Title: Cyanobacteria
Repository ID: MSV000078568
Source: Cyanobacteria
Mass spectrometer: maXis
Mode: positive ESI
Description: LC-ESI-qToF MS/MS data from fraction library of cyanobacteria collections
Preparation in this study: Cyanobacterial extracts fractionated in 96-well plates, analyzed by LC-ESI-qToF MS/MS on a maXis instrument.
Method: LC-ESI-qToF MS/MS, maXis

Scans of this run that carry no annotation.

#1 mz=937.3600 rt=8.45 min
ProductMz    Height
-------------------
 553.2648       100
 934.6354        95
 935.5572        92
 105.0684        87
 934.5518        85
 111.0461        84
 157.1061        83
 494.5765        83
 559.5428        80
 121.0332        76
  97.0657        75
 812.8225        75
 415.2644        73
 791.5294        73
 688.8591        72
 207.1111        71
 357.1375        71
 587.2985        71
 715.3811        69
  72.9060        68
 684.8849        68
 759.2805        68
 462.2369        67
 789.5375        67
 155.0031        65
 309.2808        65
 365.2117        65
 478.7424        65
 487.2135        65
 181.1111        64
 193.1914        64
 351.1532        64
 548.1719        64
 109.1003        63
 211.1602        63
 321.2620        63

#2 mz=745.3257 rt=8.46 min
ProductMz    Height
-------------------
 743.5071       100
 732.2365        26
 730.2411        23
 741.4891        19
 517.2628        17
 742.4935        11
 731.2381        11
 461.2411         6
 476.2472         5
 462.2364         5
 633.4031         5
 721.2582         5
 588.3849         4
 702.2502         4
 186.9585         4
 257.1697         4
 683.5065         4
 733.2807         4

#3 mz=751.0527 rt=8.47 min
ProductMz    Height
-------------------
 748.2484       100
 749.2490        81
 732.2359        62
 517.2628        59
 730.2437        57
 731.2413        44
 747.5242        43
 733.2362        38
 462.2402        26
 475.2519        25
 748.5177        24
 489.2666        21
 461.2308        18
 704.2330        18
 734.2419        15
 747.4275        15
 709.3924        14
 746.5257        14
 186.9565        14
 748.4745        14
 518.2635        13
 519.2536        12
 433.1878        12
 447.2177        11
 651.6613        11
 565.3344        11
 250.1238        10
 701.4891        10
 720.2652        10
 153.0571        10
 722.2503        10
 145.1015        10
 527.4114        10
 410.9251         9
 704.3276         9
 247.1437         9

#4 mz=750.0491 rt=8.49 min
ProductMz    Height
-------------------
 748.0052       100
 746.2766        59
 731.9930        47
 731.0024        39
 733.0039        35
 748.2637        26
 748.2130        25
 746.1401        21
 704.0189        21
 730.0007        20
 518.0995        18
 747.2833        18
 475.0899        17
 131.0458        13
 489.1120        13
  78.0635        12
 360.9413        12
 517.0883        12
 632.6879        12
 709.1483        12
 722.0190        12
 266.0330        11
 463.0830        11
 745.5829        11
 209.0264        11
 222.0084        11
 223.0324        11
 482.2054        11
 617.2339        11
 202.0607        11
 227.9081        11
 295.0568        11
 260.1081        10
 279.1424        10
 297.0081        10
 399.0867        10

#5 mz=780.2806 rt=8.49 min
ProductMz    Height
-------------------
 620.2089       100
 778.2262        56
 621.2063        51
 720.2311        51
 777.2254        50
 777.1674        45
 560.2040        42
 403.1344        38
 313.1746        37
 519.1177        36
 215.0700        32
 624.2284        31
 778.1183        31
 213.0672        30
 612.6256        30
 776.2394        30
 561.2047        28
 592.2715        27
 778.3148        27
 426.0929        27
 428.8779        27
 287.1102        26
 300.0573        26
 735.1693        26
 483.0927        26
 337.0959        25
 392.1302        25
 622.2186        25
 777.3046        25
 134.0065        25
 679.1380        25
 778.0828        25
 189.0330        24
 602.2444        24
 137.0151        23
 736.1008        23

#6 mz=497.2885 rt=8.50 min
ProductMz    Height
-------------------
 494.4031       100
 495.4061        48
 494.1487        19
 495.1577        15
 224.1257        12
 168.0836        10
 495.1173         9
 230.0808         9
 495.2604         8
 494.6565         8
 225.1301         8
 495.6698         8
 361.1946         7
 433.1040         7
 179.0096         6
 211.0680         6
 452.0218         6
 226.8886         6
 367.3121         6
 292.8190         6
 362.2087         6
 159.0157         6
 454.1902         6
 458.1721         6
 477.1526         5
 147.0703         5
 303.1707         5
 368.1939         5
 467.1636         5
 217.0353         5
 229.0540         5
 264.0054         5
 372.0481         5
 396.0653         5
 441.2615         5
 454.2368         5

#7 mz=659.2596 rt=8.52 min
ProductMz    Height
-------------------
 374.0232       100
 656.9763        83
 657.0623        78
 313.0704        65
 656.9243        58
 320.0464        56
 340.9961        54
 322.0721        52
 655.0672        50
 642.9637        48
 499.0187        47
 375.9694        41
 655.9819        41
 657.1769        40
 199.9865        39
 419.0918        39
 259.0199        38
 278.9779        38
 506.9648        38
 571.0132        38
 603.0483        38
 337.9576        37
 120.9938        36
 134.9892        36
 142.9744        36
 159.0188        36
 269.0499        36
 375.0326        36
 143.9877        36
 232.9806        36
 338.0673        36
 396.4731        36
 406.9633        36
 436.9987        36
 488.0015        36
 500.9859        36

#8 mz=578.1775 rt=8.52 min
ProductMz    Height
-------------------
 517.9675       100
 519.9714        42
 346.0039        42
 418.9818        41
 575.0001        41
 576.0397        38
 575.9880        38
 477.9658        32
 433.9267        30
 518.9697        29
 499.0321        26
 562.0991        25
 258.9750        25
 411.1235        24
 571.4887        24
 517.0975        23
 241.0517        22
 353.0396        22
 558.0341        22
 146.9377        22
 357.0279        22
 560.0920        22
 269.0564        21
 176.9845        21
 157.0016        21
 575.0852        21
 142.9858        20
 153.9844        19
 228.9308        19
 430.0483        19
 575.4905        19
 133.0133        19
 196.0367        19
 575.3982        19
 151.0486        18
 325.9501        18

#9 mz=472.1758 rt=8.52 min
ProductMz    Height
-------------------
 405.7963       100
 459.9399        91
 272.9633        89
 455.0382        86
 418.3690        82
 313.0783        77
 261.9612        74
 469.9558        74
 137.9498        73
 428.3998        71
 449.0112        71
 187.9825        70
 248.9606        70
 105.9988        68
 338.9054        68
 267.0013        67
 309.0815        67
 188.0206        65
 337.0549        65
 412.9568        65
 450.4624        64
 452.4363        64
 461.4429        64
 190.9534        62
 439.0054        62
 469.2144        62
 470.0084        62
 448.9648        61
 470.0575        61
 193.0705        59
 425.9078        59
 459.0316        59
 228.0077        58
 327.0357        58
 371.4583        58

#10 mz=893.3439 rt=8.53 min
ProductMz    Height
-------------------
 889.2307       100
 890.2344        86
 891.2485        62
 497.1512        56
 315.0013        54
 107.0543        51
 199.0431        48
 321.2925        42
 665.1849        42
 592.1069        41
 177.0610        39
 850.1887        38
 372.8008        37
 410.4395        37
 619.1881        37
 332.1171        37
 548.1885        37
 625.1609        36
 561.0930        35
 212.9511        35
 326.0713        35
 394.0594        35
 677.1227        35
 775.2252        35
 185.0917        34
 365.0088        34
 439.1159        34
 613.1515        33
 890.1045        33
 890.1666        33
 153.0783        33
 500.0599        33
 151.0712        32
 329.0241        32
 889.8353        32
 242.9787        31

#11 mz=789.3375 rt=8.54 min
ProductMz    Height
-------------------
 787.2724       100
 786.2384        33
 147.0678        25
 307.1155        21
 787.1948        16
 699.1213        15
 406.9040        14
 482.2579        13
 602.2738        13
 171.0614        13
 786.3492        13
 217.0823        12
 250.0700        12
 313.1697        12
 785.2122        12
 285.1661        12
 388.0317        12
 603.2313        12
 123.0795        12
 231.0760        12
 283.1659        12
 392.1501        12
 497.1456        12
 137.0524        11
 235.0154        11
 424.0706        11
 694.6882        11
 278.9829        11
 432.0980        11
 344.2127        11
 385.2149        11
 713.1959        11
 198.8719        11
 473.0912        11
 529.2138        11
 725.1372        11

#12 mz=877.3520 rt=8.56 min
ProductMz    Height
-------------------
 873.6059       100
 875.6425        85
 874.5489        70
 875.5479        58
 874.3296        51
 873.5150        47
 874.6190        43
 426.2847        40
 823.5184        40
 337.1661        37
 507.3104        36
 726.2593        36
 431.2283        33
 666.8664        33
 406.2346        32
 540.6920        32
 279.1075        30
 313.2744        30
 434.3451        30
 560.2400        30
 665.4077        30
 679.8378        30
 121.1077        30
 303.2319        30
 381.2114        30
 793.4252        30
 818.5462        30
 847.8402        30
 175.9767        29
 392.2824        29
 467.7427        29
 345.1420        29
 406.2948        29
 438.2218        29
 706.4272        29
